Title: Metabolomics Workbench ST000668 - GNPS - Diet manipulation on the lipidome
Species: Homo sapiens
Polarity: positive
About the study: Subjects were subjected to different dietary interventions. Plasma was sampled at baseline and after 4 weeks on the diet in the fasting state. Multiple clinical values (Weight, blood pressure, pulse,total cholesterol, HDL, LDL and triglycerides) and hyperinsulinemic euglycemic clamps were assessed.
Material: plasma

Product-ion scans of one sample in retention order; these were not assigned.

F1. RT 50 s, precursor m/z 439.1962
strong (>30%): 313.1191 369.1811 439.1974
medium (5-30%): 257.0546 386.2057
weak (<5%): 175.0155 227.0455 373.1762 429.2387

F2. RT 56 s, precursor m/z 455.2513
strong (>30%): 59.0619 455.2529
weak (<5%): 453.7216

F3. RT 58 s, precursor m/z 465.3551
strong (>30%): 59.0617 133.0644 281.1383 281.2570 405.1671
medium (5-30%): 135.0794 147.1145 207.1749 245.2325 253.2476 263.2343 281.1935 299.2602 349.0939 404.9973 411.3143 429.3423 447.3380 447.3615 448.2030
weak (<5%): 121.1043 135.1142 163.1427 198.0906 243.2124 299.0570 397.2050 420.2412

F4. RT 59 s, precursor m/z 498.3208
strong (>30%): 405.1647 465.2201 498.3224
medium (5-30%): 102.1279 281.1383 281.2584 283.1738 299.2574 349.0977 404.9955 438.1924 465.1599 465.2877 465.3541
weak (<5%): 133.0648 177.1131 281.1023 281.1893 315.2321 407.1908 408.9900 429.3395 445.3336 447.3602 448.2041 463.3378 465.1801 465.3123

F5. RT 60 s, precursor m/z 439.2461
strong (>30%): 415.2110 437.1917
medium (5-30%): 119.0853 263.1278 281.1394 397.1966 432.2360
weak (<5%): 303.1165 398.2033 414.2303 439.2497

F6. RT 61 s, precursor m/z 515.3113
strong (>30%): 59.0620 261.1103 263.1275 439.2473 460.2702 502.3129 515.3101
medium (5-30%): 119.0848 133.0652 135.0782 161.1304 177.0891 181.1017 327.1973 397.1975 415.2079 431.3441 437.1897 442.2637 453.1624 457.2543 467.3595 473.2594 474.2831 484.3019 484.3867
weak (<5%): 133.0999 305.1696

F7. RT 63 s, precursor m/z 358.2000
strong (>30%): 59.0633 149.0227 292.9862 341.0912 358.1976
medium (5-30%): 60.0838 88.1147 91.0588 111.1351 119.0821 149.1298 152.0614 193.1940 227.0655 228.0939 229.0530 313.1408 313.1633
weak (<5%): 137.1372 173.1433 247.0518

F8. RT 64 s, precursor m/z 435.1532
strong (>30%): 419.1819 435.1593
medium (5-30%): 337.1807 341.0959 372.3092
weak (<5%): 313.1369 313.2403 419.3156

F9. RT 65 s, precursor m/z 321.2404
strong (>30%): 230.2486 321.2385
medium (5-30%): 230.2692
weak (<5%): 212.2342

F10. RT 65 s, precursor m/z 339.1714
strong (>30%): 230.2495 321.2370
medium (5-30%): 212.2363 292.9887 339.1669
weak (<5%): 61.0861 217.1351

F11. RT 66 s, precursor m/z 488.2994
strong (>30%): 184.0730 468.3079
medium (5-30%): 119.0859 133.0645 173.1319 215.1421 219.1357 230.2483 283.1750 285.2444 313.1235 321.2376 423.3322 440.3539 450.3015 471.3298
weak (<5%): 125.0001 177.1098 187.1218 227.0399 251.1301 283.1112 373.1729 386.2109 427.2281 427.3170 440.2891 488.3007

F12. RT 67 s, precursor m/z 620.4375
strong (>30%): 184.0727 468.3065 494.3202 518.3253 542.3224
medium (5-30%): 133.0866 177.1111 233.1864 321.2418 337.0338 415.2180 423.3286 440.3518 488.3535 488.3783 494.2563 524.3093 525.1773 542.4182
weak (<5%): 277.2133 386.2032 450.2983 488.3021 500.3018 501.2200 542.2180 603.4007 603.4340

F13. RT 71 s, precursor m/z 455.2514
strong (>30%): 59.0626 263.1263 397.1992
medium (5-30%): 135.0798 199.1107 207.0999 301.1401 318.3012 324.2098 442.2575
weak (<5%): 119.0861 133.0640 149.0248 157.1013 171.1150 256.2616 279.1565 455.2512

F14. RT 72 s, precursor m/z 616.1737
strong (>30%): 184.0724 520.3374
medium (5-30%): 397.2005 616.1732
weak (<5%): 455.2509 502.3280 503.2300 557.1605

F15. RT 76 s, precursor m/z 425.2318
strong (>30%): 133.0646 135.0806 136.0831 159.0192 371.1956 398.2036 398.3221
medium (5-30%): 119.0837 134.0690 141.0851 143.0822 144.0981 145.0977 149.0977 158.1070 175.1128 200.1185 207.0998 208.1066 215.0785 217.1165 219.0754 264.1297 291.1599 371.2280 371.2999
weak (<5%): 171.1200 398.2921

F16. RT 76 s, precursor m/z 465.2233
strong (>30%): 371.1992 398.2049 398.3261 435.1581 465.2212
medium (5-30%): 133.0645 135.0801 159.0193 208.1025 215.0840 249.1135 263.1230 405.1561 405.1696 425.3420
weak (<5%): 119.0860 136.0918 141.0927 149.0958 165.0422 200.1159 207.0949 219.0747 220.9902 233.1154 264.1294 435.1873 435.2792

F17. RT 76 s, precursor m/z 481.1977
strong (>30%): 371.1944 398.2007 405.1674 435.1574 465.2217 481.1958
medium (5-30%): 133.0665 159.0222 187.1103 207.0992 208.0996 264.1352 398.3231 425.1265 425.3521
weak (<5%): 135.0786 141.0891 150.0983 219.0893 233.1115 249.1096 275.1469 330.2128 398.2780 448.1807 465.2713 465.3437

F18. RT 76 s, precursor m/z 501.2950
strong (>30%): 184.0732 494.3235
medium (5-30%): 59.0628 371.1984 398.3225 405.1667 435.1583 465.2213 476.3116 481.1993 501.2931
weak (<5%): 398.2159

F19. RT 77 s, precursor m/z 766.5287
strong (>30%): 494.3228 516.3077 526.2917 766.5274
medium (5-30%): 133.0852 184.0719 385.2753 398.2025 405.1633 435.1559 457.2322 465.2231 476.3130 481.1963 501.3003 508.2806 512.3335 526.3482 749.5054
weak (<5%): 177.1118 291.2317 311.2519 335.2594 371.2000 398.3183 415.2115 526.4295 617.1740

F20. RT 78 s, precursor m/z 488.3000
strong (>30%): 133.0640 184.0719 249.1115 274.2744 482.3221 488.2991
medium (5-30%): 119.0861 135.0805 141.0904 177.1250 231.1003 283.1721 291.1570 309.1689 342.2401 415.2105 425.2374 464.3135 471.2780 482.1932
weak (<5%): 125.0037 187.1113 233.1208 256.2647 274.3018 309.2545 464.3412 482.4003

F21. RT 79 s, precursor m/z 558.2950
strong (>30%): 483.2456 542.3204 558.2935
medium (5-30%): 499.2194
weak (<5%): 337.2718 482.3226 542.4213

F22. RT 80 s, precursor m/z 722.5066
strong (>30%): 507.2473 558.2934 566.3174 722.5021
medium (5-30%): 415.2556 483.2450 499.2157 542.3195 586.4480 705.4797
weak (<5%): 133.0863 177.1117 569.4202 586.2899 617.1775

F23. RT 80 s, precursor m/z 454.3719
strong (>30%): 424.3402
medium (5-30%): 133.0862 144.1113 149.0209 283.1789 431.1740 437.3436 448.3382 454.3766
weak (<5%): 177.1127 193.1612 239.1439 375.1068

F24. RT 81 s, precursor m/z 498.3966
strong (>30%): 337.2727 424.3383 478.2901 498.3933
medium (5-30%): 133.0855 149.0238 165.1705 177.1115 283.1723 306.2776 327.2018 431.1760 437.3494 448.3413 454.1652 454.3697 460.2980 481.3782
weak (<5%): 133.1028 135.1261 147.1167 155.0151 161.1349 173.0185 223.0457 435.1888 440.6793 460.2783

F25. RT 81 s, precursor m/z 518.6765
strong (>30%): 337.2735 424.3429 478.2886 498.4011
medium (5-30%): 133.0855 177.1125 243.2295 279.1159 283.1712 327.1989 431.1749 437.3422 448.3361 448.3467 454.3717 460.2775 478.2207 481.3809
weak (<5%): 184.0711 221.1409 223.0507 375.1196 424.3785 478.2495 478.3444

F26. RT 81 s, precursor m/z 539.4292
strong (>30%): 184.0731 520.3388
medium (5-30%): 502.3276
weak (<5%): 125.0000 337.2732

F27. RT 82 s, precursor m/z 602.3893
strong (>30%): 520.3365
medium (5-30%): 184.0716 502.3274 531.2449 544.3394 590.3227 590.4236
weak (<5%): 291.2359 337.2735 447.2539 518.6934 573.3989

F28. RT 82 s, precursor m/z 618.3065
strong (>30%): 520.3351 618.3033
medium (5-30%): 184.0727 502.3316 531.2435 544.3374 558.2811 590.3202 590.4193 602.3243
weak (<5%): 337.2707 443.2581 502.2600 526.3277 542.3130 573.3835 573.4050 590.2935 602.4651

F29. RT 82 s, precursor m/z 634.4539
strong (>30%): 520.3370 618.3031 634.4473
medium (5-30%): 133.0852 184.0721 291.2316 502.2567 502.3273 531.2462 544.3353 558.2858 573.3950 590.3209 590.4226 602.3303 617.4208 618.1751
weak (<5%): 177.1108 247.2066 337.2763 443.1867 447.2499 526.3321 602.3875 617.4565 618.3918

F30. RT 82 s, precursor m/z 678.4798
strong (>30%): 520.3370 618.3067 634.4488 678.4738
medium (5-30%): 133.0856 247.2059 291.2310 502.3289 544.3373 558.2828 590.3181 590.4217 617.4203 618.1854 661.4490
weak (<5%): 177.1095 184.0741 335.2533 499.2136 502.2596 531.2454 573.3940 602.3298 617.1854 618.3634

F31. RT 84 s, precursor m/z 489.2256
strong (>30%): 59.0618 133.0641 134.0674 249.1109 250.1153 489.2237
medium (5-30%): 119.0849 120.0903 135.0799 136.0822 141.0897 151.0748 177.1260 231.0989 232.1023 233.1150 234.1237 292.1594 309.1676 310.1729 416.2110 472.2721
weak (<5%): 142.0943 178.1287 291.1609 384.1865 388.1991 436.3842

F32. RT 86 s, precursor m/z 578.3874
strong (>30%): 520.3384
medium (5-30%): 184.0724 502.3271 578.3894
weak (<5%): 451.1619 561.2736

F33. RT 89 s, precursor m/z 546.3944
strong (>30%): 184.0731 496.3397
medium (5-30%): 528.3442 529.3716
weak (<5%): 125.0001 133.0852 247.2052 291.2307 403.2338 478.3287

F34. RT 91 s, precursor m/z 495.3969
strong (>30%): 59.0638 184.0728 303.1917 478.3364
medium (5-30%): 124.9980 137.1341 169.1252

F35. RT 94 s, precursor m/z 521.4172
strong (>30%): 184.0724 498.3438
medium (5-30%): 185.0755 480.3327 503.3299 521.4166
weak (<5%): 104.1072 124.9984 186.0770 503.4052

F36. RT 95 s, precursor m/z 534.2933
strong (>30%): 521.3405 534.2941
medium (5-30%): 184.0724 475.2210 498.3426
weak (<5%): 104.1068 185.0752 503.3317 521.4167

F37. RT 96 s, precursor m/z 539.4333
strong (>30%): 283.1727 468.3848
medium (5-30%): 133.0849 163.1508 177.1097 195.1237 223.1667 239.1458 397.2901 424.3423 451.3550 451.3820 464.3802 521.4149
weak (<5%): 187.1456 205.1551 271.1563 272.1879 401.3321 411.3148 414.3393 424.3727 468.1481 468.3420 468.4257 504.4171 522.4257 539.4365

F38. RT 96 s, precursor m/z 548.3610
strong (>30%): 283.1719 468.3868 548.3586
medium (5-30%): 133.0885 177.1126 184.0740 187.1506 239.1497 271.1564 397.2980 424.3474 447.1609 451.3462 451.3712 474.2752 503.4064
weak (<5%): 167.1042 177.9807 186.0731 190.9791 205.1550 283.8874 284.1695 375.3660 407.3441 414.3364 447.3483 464.3706

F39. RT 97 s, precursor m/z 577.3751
strong (>30%): 468.3871 509.2596 568.3350 577.3700
medium (5-30%): 146.9817 283.1726 424.3391 451.3565 548.3586
weak (<5%): 184.0709 185.0745 363.2903 414.3163 429.3368 447.3410 504.4142 521.4059 530.3458 539.1874 548.2864

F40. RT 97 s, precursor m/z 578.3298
strong (>30%): 509.2661 548.3569 568.3337
medium (5-30%): 184.0738 283.1721 424.3456 451.3634 468.3865 520.3427 521.4242 578.3300
weak (<5%): 119.0860 185.0785 363.2841 414.3221 429.3309 447.3471 468.2916 518.3095 518.3234 539.4368 568.4340

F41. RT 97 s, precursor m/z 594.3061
strong (>30%): 468.3851 509.2610 548.3650 568.3354 577.3719 594.3066
medium (5-30%): 184.0726 283.1765 424.3428 451.3616 478.2641 518.3184 520.3350 534.2844 578.3403 578.3714
weak (<5%): 104.1068 281.0718 371.2294 419.1814 465.2378 503.4135 521.4266 530.3516 566.5130 568.4513 577.4160 577.4553

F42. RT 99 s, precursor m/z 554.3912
strong (>30%): 496.3397
medium (5-30%): 184.0729 512.4144 522.3546 554.3895
weak (<5%): 478.3267

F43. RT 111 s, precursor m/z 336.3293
strong (>30%): 151.0954
medium (5-30%): 57.0732 59.0643 89.0597 133.0843 319.2791 319.2948
weak (<5%): 95.0875 107.0724 133.1001

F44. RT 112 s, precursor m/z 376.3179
strong (>30%): 151.0957
medium (5-30%): 133.0854 319.2903 376.3153
weak (<5%): 133.0949 221.2263 257.2426 301.2907 336.3321

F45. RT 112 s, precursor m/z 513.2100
strong (>30%): 426.3568
medium (5-30%): 151.0973 376.3174 409.3315 457.1506 513.2087
weak (<5%): 133.0871 144.0999 149.0210 311.2243 319.2842 336.3215 367.2886 408.3638 496.4076

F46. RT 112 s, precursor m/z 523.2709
strong (>30%): 184.0733
medium (5-30%): 104.1073 185.0754 504.3437 505.3480
weak (<5%): 105.1099 124.9994 339.2881

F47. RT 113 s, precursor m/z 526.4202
strong (>30%): 523.3564
medium (5-30%): 184.0732 327.1998 505.3494 522.3526
weak (<5%): 133.0854 185.0756 504.3443

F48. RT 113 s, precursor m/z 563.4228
strong (>30%): 485.2616 544.3350
medium (5-30%): 523.3578 563.4276
weak (<5%): 339.2479 339.2873 522.3496

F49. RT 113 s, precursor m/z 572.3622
strong (>30%): 485.2633 544.3344
medium (5-30%): 339.2517 523.3571 563.4250
weak (<5%): 133.0858 184.0712 372.2285 373.2326 522.3539 525.3591 563.3224

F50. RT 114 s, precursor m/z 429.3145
strong (>30%): 298.2682 401.1929 401.2819
medium (5-30%): 298.2470
weak (<5%): 401.2310

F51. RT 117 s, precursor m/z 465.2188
strong (>30%): 235.1472 337.2042 341.2664 379.2478
medium (5-30%): 119.0845 197.0723 213.0507 220.1216 237.1637 319.1919 331.1423 341.0949 341.1895 355.2110 360.2217 379.2040
weak (<5%): 59.0663 131.0815 225.0702 259.0148 294.9709 319.2185 379.2891 387.1861 430.3380 433.1549 448.3470 465.2161
